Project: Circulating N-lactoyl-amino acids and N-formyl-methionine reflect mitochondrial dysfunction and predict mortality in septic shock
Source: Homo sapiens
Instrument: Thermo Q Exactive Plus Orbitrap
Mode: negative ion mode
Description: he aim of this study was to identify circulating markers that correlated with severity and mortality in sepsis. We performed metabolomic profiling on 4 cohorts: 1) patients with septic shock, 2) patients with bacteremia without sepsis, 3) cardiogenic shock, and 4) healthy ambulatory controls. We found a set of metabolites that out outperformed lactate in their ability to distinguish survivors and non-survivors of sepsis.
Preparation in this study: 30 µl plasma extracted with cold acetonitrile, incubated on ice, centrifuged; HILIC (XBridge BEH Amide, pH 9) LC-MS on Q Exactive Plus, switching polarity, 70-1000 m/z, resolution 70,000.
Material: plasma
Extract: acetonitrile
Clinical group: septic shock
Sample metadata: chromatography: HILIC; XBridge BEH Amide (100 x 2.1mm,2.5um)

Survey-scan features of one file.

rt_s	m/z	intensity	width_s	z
393	240.887	7.0e4	5	-
393	312.823	6.6e4	21	-
393	224.906	5.9e4	7	-
394	230.031	8.3e5	4	-
394	88.988	7.1e5	6	-
394	336.859	5.9e5	5	-
394	238.891	5.6e5	5	-
394	260.873	5.2e5	5	-
394	632.204	4.7e5	6	1
394	114.933	3.0e5	5	-
394	218.905	3.0e5	5	-
394	358.841	2.9e5	5	-
394	411.020	2.5e5	5	-
394	380.823	2.4e5	5	-
394	227.104	2.1e5	9	-
394	240.938	2.0e5	9	-
394	342.876	2.0e5	6	-
394	402.805	1.9e5	5	-
394	142.051	1.8e5	5	-
394	111.009	1.8e5	18	-
394	120.938	1.3e5	5	-
394	115.076	1.3e5	23	-
394	544.736	1.2e5	5	-
394	186.040	9.3e4	6	-
394	134.916	8.6e4	5	-
394	136.953	8.2e4	5	-
394	484.807	7.7e4	5	-
394	180.943	7.0e4	5	-
394	262.869	6.3e4	5	-
394	276.847	5.6e4	6	-
394	105.047	5.6e4	11	-
394	202.941	4.6e4	6	-
396	85.030	8.6e5	8	-
396	190.036	5.0e5	6	-
396	166.015	3.6e5	11	-
396	282.948	3.0e5	9	-
396	313.004	2.9e5	7	-
396	223.969	2.1e5	7	-
396	303.083	1.8e5	4	-
396	205.959	9.9e4	7	-
396	306.910	8.3e4	7	-
396	424.879	7.6e4	6	-
396	454.984	7.0e4	7	-
396	259.094	4.6e4	10	-
396	199.170	4.6e4	21	-
397	147.041	1.5e5	5	-
397	322.941	1.4e5	9	-
397	355.088	9.8e4	9	-
397	117.929	7.5e4	22	-
397	364.951	7.5e4	7	-
397	388.913	7.2e4	7	-
398	165.040	7.6e5	6	-
398	107.045	2.3e5	5	-
398	193.035	2.2e5	5	-
398	104.036	2.0e5	4	-
398	118.051	1.7e5	5	-
398	132.020	5.8e4	23	-
399	175.025	1.2e6	5	-
399	203.067	4.2e5	8	-
399	373.010	2.9e5	7	-
399	157.014	2.1e5	4	-
399	274.057	9.7e4	7	-
401	112.937	6.1e5	6	-
402	347.003	4.7e5	10	-
402	935.194	2.9e5	6	-
402	236.023	1.6e5	9	-
403	187.072	1.0e6	6	1
403	88.040	1.0e6	6	-
403	145.540	9.7e5	7	-
403	643.104	9.2e5	10	1
403	159.114	8.4e5	6	-
403	143.082	8.1e5	5	-
403	288.395	7.8e5	6	-
403	293.812	7.5e5	7	-
403	203.104	6.5e5	6	-
403	157.098	5.1e5	6	-
403	114.056	4.5e5	5	-
403	292.100	4.3e5	7	-
403	86.025	4.1e5	5	-
403	351.050	3.7e5	7	-
403	73.023	2.4e5	6	-
403	123.545	2.1e5	6	-
403	87.032	2.0e5	6	-
403	201.088	1.9e5	6	-
404	164.510	1.0e6	6	-
404	721.068	1.0e6	5	-
404	165.009	8.1e5	5	-
404	340.021	6.1e5	3	-
404	215.067	4.7e5	6	-
404	989.104	4.5e5	3	-
404	82.259	4.4e5	5	-
404	77.298	4.2e5	5	-
404	369.060	4.1e5	6	-
404	337.021	3.9e5	5	-
404	625.114	3.9e5	5	-
404	168.006	3.9e5	5	-
404	166.510	3.6e5	5	-
404	505.040	2.8e5	3	-
404	169.977	2.7e5	5	-
404	116.072	2.4e5	7	-
404	244.001	2.0e5	5	-
404	348.999	1.9e5	13	-
404	189.088	1.8e5	6	-
404	217.003	1.3e5	8	-
404	100.040	1.2e5	8	-
405	681.049	4.1e5	5	-
405	366.986	3.1e5	7	-
405	290.923	1.3e5	12	-
405	116.035	1.2e5	9	-
405	174.041	9.7e4	10	-
406	237.007	5.1e5	8	-
406	397.079	3.9e5	8	-
406	391.009	2.4e5	18	-
406	176.002	2.1e5	6	-
406	142.996	8.1e4	8	-
407	205.035	9.4e5	8	-
407	165.040	8.4e5	106	-
407	129.019	7.1e5	5	-
407	275.125	1.4e5	5	-
407	130.087	1.0e5	45	-
407	156.023	9.6e4	3	-
407	636.085	9.3e4	9	-
407	396.083	8.2e4	5	-
407	223.969	6.5e4	7	-
407	161.009	5.5e4	9	-
409	132.030	8.7e5	7	-
409	87.009	7.2e5	5	1
409	118.999	9.2e4	25	-
409	145.014	8.8e4	78	-
409	217.016	8.5e4	7	-
409	158.989	7.5e4	15	-
409	177.129	5.4e4	88	-
409	431.016	5.1e4	7	-
409	190.998	4.8e4	18	-
410	389.061	4.3e5	12	1
410	248.973	1.8e5	123	-
410	293.997	1.7e5	11	-
410	219.014	1.5e5	7	-
410	627.138	1.4e5	15	-
410	307.078	1.4e5	5	-
410	331.079	1.3e5	4	-
410	238.093	9.6e4	63	-
410	372.970	6.1e4	9	-
410	123.048	4.5e4	19	-
410	295.993	4.4e4	8	-
411	92.035	8.0e5	114	-
411	294.993	5.9e5	11	-
411	305.063	2.9e5	6	-
411	235.046	2.9e5	7	-
411	88.040	1.8e5	5	-
411	154.999	1.5e5	13	-
411	665.085	1.4e5	12	-
411	115.004	1.3e5	101	-
411	337.040	9.8e4	8	-
411	957.174	8.8e4	6	-
411	703.034	6.1e4	13	-
411	127.001	5.8e4	34	-
412	272.071	1.8e5	9	-
412	122.022	8.9e4	19	-
412	192.468	6.4e4	12	-
412	158.994	5.4e4	7	-
412	102.038	5.4e4	20	-
412	336.051	5.2e4	24	-
412	395.064	4.5e4	7	-
412	719.097	4.4e4	8	-
413	449.153	7.4e5	5	1
413	85.030	5.0e5	18	-
413	191.006	1.2e5	18	-
413	401.069	7.8e4	5	-
413	283.264	7.5e4	243	-
413	191.047	7.4e4	9	-
413	649.120	5.1e4	11	-
414	129.019	7.4e5	18	-
414	233.078	6.2e5	6	1
414	433.014	2.2e5	19	1
414	448.989	1.2e5	31	-
414	190.991	9.7e4	11	-
414	191.037	8.4e4	12	-
414	687.067	8.0e4	14	-
414	470.970	6.1e4	33	-
414	741.079	5.0e4	9	-
416	147.030	1.2e6	14	1
416	215.067	3.7e5	6	1
416	116.928	1.6e5	11	-
416	261.073	1.0e5	16	-
416	313.004	9.3e4	39	-
416	335.157	9.1e4	5	-
416	213.002	6.1e4	70	-
416	411.032	4.6e4	14	-
417	78.959	6.4e5	6	-
417	190.933	1.6e5	18	-
417	189.588	5.7e4	12	-
417	229.046	5.0e4	7	-
417	162.049	5.0e4	49	-
417	118.942	5.0e4	48	-
418	73.030	5.8e5	21	-
418	335.047	4.3e5	31	-
418	293.135	1.2e5	10	-
418	247.057	1.1e5	7	-
418	455.007	9.1e4	63	-
418	196.976	8.4e4	7	-
418	515.018	5.4e4	25	-
418	141.012	4.8e4	5	-
418	709.051	4.6e4	12	-
419	99.007	7.6e5	17	1
419	342.000	4.1e5	29	-
419	439.032	8.0e4	26	-
420	357.029	2.2e5	32	-
420	191.049	9.0e4	6	-
420	373.003	7.6e4	34	-
420	137.036	6.7e4	87	-
420	190.992	4.8e4	15	-
422	253.032	8.5e4	21	-
423	307.151	3.9e5	6	1
423	411.043	1.6e5	47	1
423	313.172	1.1e5	11	-
423	122.025	1.1e5	114	-
423	74.025	9.8e4	146	-
423	105.047	5.5e4	24	-
423	155.035	5.5e4	44	-
423	191.039	4.8e4	17	-
424	73.030	6.0e5	6	-
424	88.988	2.9e5	13	-
424	191.110	1.3e5	10	-
424	296.038	6.8e4	35	-
424	343.003	6.5e4	21	-
424	151.984	5.1e4	16	-
425	136.033	1.1e6	75	-
425	78.959	7.4e5	15	-
425	260.998	2.2e5	18	-
425	120.012	1.6e5	20	-
425	299.025	8.0e4	28	-
425	358.975	5.5e4	30	-
425	300.991	5.1e4	21	-
426	320.062	5.4e5	6	1
426	302.052	1.7e5	5	-
426	503.162	1.3e5	7	1
426	126.905	7.2e4	129	-
426	117.016	6.5e4	67	-
428	143.916	1.1e5	76	-
429	96.960	4.3e5	52	-
429	349.089	9.4e4	6	-
430	129.019	4.7e5	86	-
430	94.981	4.0e5	10	-
430	91.030	2.4e5	20	-
430	355.064	6.9e4	12	-
431	722.708	1.4e5	10	2
431	221.060	1.0e5	12	-
431	248.023	5.3e4	35	-
431	105.047	4.9e4	25	-
434	202.120	4.5e4	14	-
435	195.042	4.6e4	21	-
440	204.971	1.4e5	65	-
443	263.013	9.7e4	64	-
443	328.984	7.4e4	58	-
444	114.980	5.6e4	283	-
448	274.141	1.2e5	9	-
448	103.004	6.5e4	134	-
448	195.044	4.5e4	21	-
449	302.948	4.6e4	53	-
454	201.136	4.4e5	11	1
454	100.986	2.1e5	277	-
454	283.139	5.6e4	13	-
455	223.118	4.9e4	11	-
458	665.215	5.4e4	6	-
459	246.981	2.0e5	65	-
460	433.026	7.1e4	63	-
460	286.974	6.9e4	65	-
462	223.020	1.1e5	70	-
462	220.945	9.1e4	59	-
467	172.958	1.3e6	28	-
467	298.932	2.2e5	48	-
467	180.952	4.4e4	60	-
468	282.958	2.9e5	51	-
468	320.914	7.0e4	47	-
468	196.983	4.8e4	70	-
469	364.961	1.2e5	48	-
469	262.955	9.6e4	59	-
469	380.935	9.4e4	51	-
469	305.023	5.1e4	56	-
469	182.989	4.5e4	57	-
471	155.002	1.3e6	13	-
471	178.973	7.4e5	53	1
471	181.010	4.4e5	69	-
471	256.950	4.4e4	32	-
472	260.976	3.4e5	53	1
473	78.959	8.7e5	168	-
473	116.929	6.0e5	85	-
473	252.924	1.0e5	30	-
473	314.906	9.2e4	43	-
473	234.914	6.4e4	25	-
473	276.950	5.9e4	48	-
473	278.932	4.6e4	36	-
474	336.888	8.2e4	39	-
474	118.952	7.9e4	58	-
474	342.896	4.4e4	46	-
476	200.986	1.0e5	48	-
476	200.955	8.6e4	51	-
481	213.086	8.5e4	10	-
482	375.067	1.8e5	10	-
482	413.023	7.8e4	16	-
482	419.114	5.5e4	11	-
482	397.048	5.4e4	7	-
482	359.093	5.1e4	11	-
483	155.002	1.3e6	10	-
483	255.108	8.8e5	15	1
483	195.086	3.1e5	13	1
483	305.048	1.9e5	14	-
483	277.089	1.9e5	11	-
483	337.111	1.6e5	13	1
483	391.041	1.4e5	16	-
483	451.201	9.3e4	12	-
483	327.176	9.0e4	7	-
484	293.063	5.2e5	16	1
484	369.198	4.3e5	10	1
484	271.081	4.2e5	16	1
484	347.216	2.1e5	11	1
484	445.193	9.8e4	11	-
484	521.328	7.8e4	10	-
484	309.037	6.8e4	16	-
484	178.059	6.2e4	10	-
484	251.042	5.0e4	40	-
484	385.173	4.8e4	10	-
486	174.102	1.3e5	12	-
486	156.078	1.2e5	13	-
486	467.175	1.0e5	11	-
486	489.157	7.8e4	12	-
487	91.030	2.3e5	47	-
487	183.016	4.5e4	71	-
488	135.030	1.3e6	78	-
488	461.151	9.1e4	12	-
488	145.156	8.2e4	5	-
488	163.025	6.6e4	148	-
488	145.039	6.4e4	10	-
488	439.169	4.4e4	11	-
489	154.062	1.2e6	19	1
489	341.192	3.1e5	11	1
489	320.063	1.7e5	14	-
489	325.162	1.6e5	12	1
489	155.046	1.2e5	32	-
489	72.993	9.8e4	490	-
489	189.125	9.7e4	11	-
489	361.111	7.1e4	16	-
489	331.182	6.5e4	10	-
489	299.170	5.6e4	26	-
489	149.045	5.0e4	104	-
490	159.114	1.0e6	8	1
490	182.032	3.8e5	91	1
490	227.101	3.3e5	27	1
490	146.095	3.1e5	12	-
490	313.089	2.4e5	13	1
490	118.051	1.4e5	23	-
490	193.035	1.2e5	71	-
490	243.075	1.2e5	14	-
490	241.086	1.0e5	13	-
490	229.081	9.0e4	16	-
490	177.040	8.7e4	183	-
490	191.011	8.5e4	23	-
490	423.195	8.0e4	10	-
490	175.072	8.0e4	21	-
490	173.094	6.2e4	14	-
490	186.077	5.9e4	23	-
490	195.060	5.2e4	28	-
490	115.921	4.8e4	21	-
492	155.002	1.3e6	15	-
492	265.057	5.3e5	18	1
492	313.186	3.7e5	14	1
492	185.091	3.3e5	16	-
492	293.176	2.0e5	47	1
492	194.946	1.9e5	316	-
492	131.046	1.7e5	24	-
492	267.094	1.3e5	17	-
492	107.046	1.0e5	25	-
492	104.036	8.3e4	33	-
492	281.031	8.2e4	17	-
492	397.040	6.2e4	14	-
492	195.044	4.7e4	18	-
492	203.057	4.7e4	18	-
492	230.076	4.6e4	14	-
492	343.100	4.5e4	11	-
492	147.041	4.4e4	21	-
492	357.166	4.4e4	10	-
493	136.033	6.4e5	72	-
493	101.025	3.4e5	349	-
493	247.166	1.9e5	11	-
493	331.100	1.5e5	14	-
493	146.046	1.4e5	136	-
493	321.060	1.1e5	13	-
493	167.021	1.1e5	103	-
493	433.145	8.0e4	13	-
493	309.105	6.4e4	17	-
494	385.016	1.1e5	21	-
495	135.030	1.1e6	39	-
495	258.182	4.9e4	7	-
496	347.060	1.3e5	23	-
498	161.093	6.1e4	18	-
506	216.928	2.8e5	304	-
506	307.151	4.6e4	19	-
508	165.019	5.2e4	377	-
515	173.129	3.0e5	10	1
